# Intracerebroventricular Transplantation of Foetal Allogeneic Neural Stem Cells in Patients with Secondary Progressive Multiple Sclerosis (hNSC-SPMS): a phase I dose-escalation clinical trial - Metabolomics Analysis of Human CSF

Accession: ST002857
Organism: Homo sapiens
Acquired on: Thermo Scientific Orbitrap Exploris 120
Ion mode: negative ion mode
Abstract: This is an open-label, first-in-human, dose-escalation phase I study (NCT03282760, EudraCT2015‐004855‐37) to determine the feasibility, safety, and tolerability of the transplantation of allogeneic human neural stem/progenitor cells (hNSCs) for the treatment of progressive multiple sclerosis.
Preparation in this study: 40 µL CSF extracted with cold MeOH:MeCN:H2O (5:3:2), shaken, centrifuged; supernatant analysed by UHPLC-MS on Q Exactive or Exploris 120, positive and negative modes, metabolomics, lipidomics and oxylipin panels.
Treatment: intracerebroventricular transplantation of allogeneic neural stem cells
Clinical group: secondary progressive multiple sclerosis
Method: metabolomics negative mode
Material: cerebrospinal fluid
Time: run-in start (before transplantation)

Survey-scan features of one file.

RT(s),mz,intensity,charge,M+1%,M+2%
179,301.023,7.0e4,-,-,-
179,201.958,6.1e4,-,-,-
179,371.066,1.2e6,1,21,18
179,721.128,1.0e6,1,46,58
179,748.146,3.9e5,1,58,53
179,389.076,2.5e5,1,27,25
179,241.039,1.6e5,-,-,-
179,225.008,1.0e5,-,-,-
179,118.970,1.0e5,-,-,-
179,505.051,9.5e4,-,-,-
179,240.081,8.9e4,-,-,-
179,167.020,8.1e4,-,-,-
179,463.096,7.8e4,-,-,-
179,298.051,7.3e4,-,-,-
179,372.120,6.9e4,-,-,-
179,209.013,4.0e5,-,-,-
179,431.069,1.2e5,-,-,-
179,809.163,1.1e5,-,-,-
179,773.204,9.6e4,-,-,-
179,387.097,6.1e4,-,-,-
180,132.868,1.1e6,-,-,-
180,391.262,4.7e5,1,24,38
180,931.131,2.5e5,-,-,-
180,93.021,1.5e5,-,-,-
180,425.071,1.4e5,-,-,-
180,726.143,1.3e5,-,-,-
180,401.291,1.1e5,-,-,-
180,811.162,9.7e4,-,-,-
180,267.233,5.2e5,1,22,-
180,92.928,1.7e5,-,-,-
180,871.165,6.3e4,-,-,-
180,557.096,6.2e4,-,-,-
180,65.015,5.6e5,-,-,-
180,277.051,1.9e5,-,-,-
180,174.887,1.4e5,-,-,-
180,795.147,1.2e5,-,-,-
180,349.236,8.6e4,-,-,-
180,585.528,8.6e4,-,-,-
180,393.296,8.6e4,-,-,-
180,240.077,8.4e4,-,-,-
